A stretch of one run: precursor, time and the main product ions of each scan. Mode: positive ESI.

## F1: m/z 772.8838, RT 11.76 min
strong (>30%): 117.0955 226.9544 409.2708 438.2907 453.2970 482.3158 511.3399 621.4174 725.5026 725.8347

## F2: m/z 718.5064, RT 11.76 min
strong (>30%): 117.0953 389.2537 409.2720 438.2922 447.2965 467.3124 505.3369 621.4205 679.4643 714.9800

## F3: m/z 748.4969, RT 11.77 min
strong (>30%): 725.4997 725.8356 726.1714 726.5037 744.8454 745.1804 745.5165
medium (5-30%): 726.8375 745.8495 746.1890

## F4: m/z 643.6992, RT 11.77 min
strong (>30%): 117.0955 175.1389 438.2953 496.3324 640.4070 640.9109 641.4199
medium (5-30%): 409.2754 496.8311 541.3483

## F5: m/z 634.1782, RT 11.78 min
strong (>30%): 634.1790
medium (5-30%): 158.9675 226.9554 467.3103 496.3307 631.4042 632.4113
weak (<5%): 90.9799 554.3560 630.9268

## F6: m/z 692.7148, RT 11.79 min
strong (>30%): 692.7139
medium (5-30%): 438.2931 467.3102 468.3022 475.3099 525.3508 554.3738 612.4176 689.2095 689.4575

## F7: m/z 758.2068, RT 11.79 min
strong (>30%): 117.0954 431.2820 489.3230 740.1772 740.5132 754.5120 754.8513 755.1888 755.5174 756.4946

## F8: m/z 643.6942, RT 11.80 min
strong (>30%): 640.4088 640.9079 641.4193
medium (5-30%): 409.2686 431.2847 438.2935 447.2962 467.3111 525.3524 554.8729

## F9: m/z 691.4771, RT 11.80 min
strong (>30%): 117.0952 175.1367 438.2900 467.3098 496.3312 525.3533 688.9585 689.2115 689.4620 691.4722

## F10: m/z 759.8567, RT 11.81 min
strong (>30%): 759.8555
medium (5-30%): 431.2815 438.2929 460.3033
weak (<5%): 117.0945 175.1351 409.2726 467.3115 489.3235 737.5002

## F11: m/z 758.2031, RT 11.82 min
strong (>30%): 117.0948 186.1281 438.2911 467.3104 489.3239 754.5125 754.8519 755.1816 755.5142 756.4941

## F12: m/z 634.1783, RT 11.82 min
strong (>30%): 634.1768
medium (5-30%): 158.9686 226.9540 631.4012
weak (<5%): 90.9803 438.7966 467.3134 496.3382 519.3347 612.4205

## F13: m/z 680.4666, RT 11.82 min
strong (>30%): 677.4056 677.4529 677.9545 678.2051 678.4545 678.7093 678.9558 680.4711
medium (5-30%): 446.2853 677.7088

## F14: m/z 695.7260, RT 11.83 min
strong (>30%): 692.4609 692.7124 692.9646 693.2170 695.7220
medium (5-30%): 496.3231 681.4495 681.7089 693.4609 693.7156

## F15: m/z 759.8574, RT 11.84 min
strong (>30%): 759.8586
medium (5-30%): 117.0952 431.2819 438.2897
weak (<5%): 409.2712 447.2959 460.3011 489.3266 496.3317 679.4612

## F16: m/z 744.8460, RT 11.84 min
strong (>30%): 744.8460
medium (5-30%): 117.0946 438.2899 467.3159 496.3297 725.5013 725.8337 726.1661 741.1808 743.2571

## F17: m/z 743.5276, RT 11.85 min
strong (>30%): 740.1751 740.5106 740.8430 741.1799
medium (5-30%): 438.2891 467.3099 525.3582 725.4988 725.8352 726.1709

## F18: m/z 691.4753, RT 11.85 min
strong (>30%): 117.0948 409.2709 438.2919 467.3098 525.3551 554.3788 555.3632 689.2136 689.4550 691.4723

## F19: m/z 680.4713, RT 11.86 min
strong (>30%): 117.0947 475.3098 677.4099 677.4619 677.9565 678.2075 678.4488 678.6982 680.4641
medium (5-30%): 496.3351

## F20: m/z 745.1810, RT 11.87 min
strong (>30%): 745.1822
medium (5-30%): 409.2693 438.2905 447.2937 467.3125 496.3320 725.5008 725.8354 726.1683 743.2585

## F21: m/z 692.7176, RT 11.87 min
strong (>30%): 692.7178
medium (5-30%): 175.1373 402.2679 409.2715 438.2909 467.3160 496.3299 525.3553 554.3664 555.3701

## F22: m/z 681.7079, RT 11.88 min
strong (>30%): 681.7089
medium (5-30%): 117.0942 175.1370 438.2883 678.2012 678.4476 679.4546
weak (<5%): 409.2716 417.2703 468.3043

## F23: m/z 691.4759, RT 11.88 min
strong (>30%): 380.2495 438.2896 447.2906 467.3087 496.3315 569.3773 583.3921 670.9590 689.4616 691.4736

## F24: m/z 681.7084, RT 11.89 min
strong (>30%): 681.7073
medium (5-30%): 117.0949 438.2886 446.2855 467.3103 475.3116 621.4196 678.2128 678.4195 679.4558

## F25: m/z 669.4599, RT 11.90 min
strong (>30%): 665.9575 666.2079 666.4569 666.7068 666.9496 667.1990 667.4491
medium (5-30%): 158.9684 226.9535 667.7012

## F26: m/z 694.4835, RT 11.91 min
strong (>30%): 692.4647 692.7150 692.9648
medium (5-30%): 226.9540 467.3127 681.7101 691.4733 691.7227 691.9738 692.2237

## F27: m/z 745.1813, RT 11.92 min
strong (>30%): 745.1810
medium (5-30%): 380.2488 409.2696 438.2903 447.2945 467.3117 496.3333 525.3538 621.4191 737.5021

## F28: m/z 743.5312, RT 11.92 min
strong (>30%): 409.2708 438.2898 447.2956 467.3115 496.3328 505.3370 525.3535 679.4608 737.5013 740.5053

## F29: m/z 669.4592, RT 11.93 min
strong (>30%): 665.9576 666.2092 666.4584 666.7090 666.9509 667.1970 667.4485
medium (5-30%): 158.9667 226.9527 667.6978

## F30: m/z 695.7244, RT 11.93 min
strong (>30%): 692.4667 692.7153 692.9667 693.2177 695.7251
medium (5-30%): 681.4560 681.7061 681.9567 693.4670 693.7189

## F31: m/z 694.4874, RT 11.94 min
strong (>30%): 692.4662 692.7165 692.9678
medium (5-30%): 409.2705 525.3498 681.4477 691.4706 691.7222 691.9725 692.2291

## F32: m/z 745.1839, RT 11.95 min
strong (>30%): 745.1830
medium (5-30%): 409.2717 438.2917 447.2965 467.3122 496.3324 505.3371 525.3549 679.4614 737.5068

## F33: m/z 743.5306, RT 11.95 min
strong (>30%): 117.0955 409.2708 438.2919 447.2962 467.3123 496.3336 525.3549 621.4207 679.4639 737.5029

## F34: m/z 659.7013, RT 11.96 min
strong (>30%): 659.6972
medium (5-30%): 482.3168 525.3538 540.3663 656.1929 656.4426 656.6948
weak (<5%): 453.3004 511.3351 656.9452

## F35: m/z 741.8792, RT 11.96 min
strong (>30%): 409.2707 438.2918 447.2946 467.3114 496.3323 525.3538 554.3741 621.4231 679.4619 737.5020

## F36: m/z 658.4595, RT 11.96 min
strong (>30%): 655.9456 656.1931 656.4383
medium (5-30%): 424.2740 439.2807 525.3577 569.3870 583.3940 656.6969 656.9382

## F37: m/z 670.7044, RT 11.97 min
strong (>30%): 670.7026
medium (5-30%): 511.3367 667.4451
weak (<5%): 438.2902 467.3116 482.3164 496.3362 496.8352 554.3683 667.2005

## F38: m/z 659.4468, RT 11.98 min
strong (>30%): 659.4474
medium (5-30%): 175.1384 395.2594 482.3199 511.3331 655.9382 656.1925 656.4432 656.6918 656.9456

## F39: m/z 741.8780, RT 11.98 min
strong (>30%): 380.2491 389.2526 409.2705 438.2900 447.2940 467.3114 496.3349 525.3538 679.4623 737.5026

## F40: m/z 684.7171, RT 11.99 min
strong (>30%): 681.4597 681.7077 681.9603 682.2098 684.7174
medium (5-30%): 670.7037 670.9561 681.2161 682.4640 682.7087

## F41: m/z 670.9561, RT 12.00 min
strong (>30%): 670.9550
medium (5-30%): 117.0962 175.1357 438.2905 496.3295 525.3522 554.3729 583.3960 669.4371
weak (<5%): 447.2928

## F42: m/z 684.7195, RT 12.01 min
strong (>30%): 681.4605 681.7109 681.9598 682.2124 684.7227
medium (5-30%): 670.4540 670.7020 681.2201 682.4621 682.7131

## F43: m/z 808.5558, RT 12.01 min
strong (>30%): 808.5563
medium (5-30%): 117.0963 467.3144 533.3530 759.5307 759.8707
weak (<5%): 157.1262 417.2684 504.3304 760.1905

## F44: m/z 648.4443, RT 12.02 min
strong (>30%): 645.1868 648.4446
medium (5-30%): 402.2648 489.3317 518.3479 644.9333 645.4369 645.6859 645.9396 646.4314

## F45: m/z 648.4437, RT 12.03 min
strong (>30%): 645.4397 648.4451
medium (5-30%): 417.2699 438.2944 525.3517 644.9424 645.1875 645.6930 646.4302 646.9324

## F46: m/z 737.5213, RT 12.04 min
strong (>30%): 117.0948 175.1366 389.2549 438.2896 447.2964 496.3346 505.3387 563.3774 621.4247 679.4656

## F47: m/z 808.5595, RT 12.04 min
strong (>30%): 808.5583
medium (5-30%): 117.0954 446.2865 467.3090 504.3305 759.8686
weak (<5%): 380.2523 533.3536 563.3802 737.5081

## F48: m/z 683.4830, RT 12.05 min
strong (>30%): 681.4614 681.7109 681.9605
medium (5-30%): 409.2733 670.7054 670.9509 680.4721 680.7259 680.9704 681.2198

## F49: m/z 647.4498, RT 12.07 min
strong (>30%): 438.2926 511.3311 525.3455 644.9337 645.1846 645.4337 645.6849
medium (5-30%): 489.8340 554.3706 612.4102

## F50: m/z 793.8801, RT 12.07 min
strong (>30%): 793.8790
medium (5-30%): 424.2747 438.2906 453.2935 467.3124 482.3151 744.8511 745.1847 745.5129
weak (<5%): 395.2512

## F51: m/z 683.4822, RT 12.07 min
strong (>30%): 681.4587 681.7092 681.9584
medium (5-30%): 409.2703 670.4509 670.6984 680.4677 680.7182 680.9644 681.2158

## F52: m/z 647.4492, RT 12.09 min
strong (>30%): 175.1371 402.2603 460.3034 467.3146 547.3624 569.3875 644.9390 645.1790 645.4346 645.6852

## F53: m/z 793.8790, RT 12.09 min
strong (>30%): 793.8789
medium (5-30%): 117.0955 395.2552 409.2660 453.2976 467.3138 496.3320 511.3417 744.8463 745.1811

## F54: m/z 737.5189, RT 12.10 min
strong (>30%): 117.0947 175.1364 389.2514 438.2907 447.2928 467.3111 496.3320 505.3350 525.3516 621.4208

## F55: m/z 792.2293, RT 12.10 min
strong (>30%): 117.0943 157.1264 175.1367 409.2712 453.2956 467.3087 505.3370 679.4581 745.1825 745.5150

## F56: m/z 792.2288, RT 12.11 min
strong (>30%): 99.0840 117.0953 175.1370 438.2893 453.2989 467.3102 482.3179 511.3414 525.3518 745.1802

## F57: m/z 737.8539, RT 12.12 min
strong (>30%): 117.0957 389.2523 409.2706 438.2909 447.2940 496.3338 505.3363 525.3547 563.3803 679.4618

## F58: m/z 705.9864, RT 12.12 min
strong (>30%): 175.1352 226.9534 702.4846 702.7299 703.2321 703.4692 703.7229 703.9775 704.2229 704.4697

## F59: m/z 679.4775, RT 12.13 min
strong (>30%): 389.2505 409.2706 438.2912 467.3098 496.3288 525.3563 659.4477 659.9414 660.1992 677.4088

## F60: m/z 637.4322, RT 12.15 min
strong (>30%): 637.4362
medium (5-30%): 226.9548 380.2509 409.2794 438.2914 447.2957 467.3189 496.8325 634.1785 634.4276

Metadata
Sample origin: Mus musculus
Mass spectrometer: impact
Treatment: Trypanosoma cruzi infection (CL+Luc)
Latitude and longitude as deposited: 32.84 N, 117.26 W
Material: feces
Method: LC-MS C18 positive ESI, maXis Impact
Time: day 21 post-infection
Extract: 50% methanol
Infection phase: post
Health: Chagas disease (infected)
Keywords: Chagas, fecal, Trypanosoma cruzi
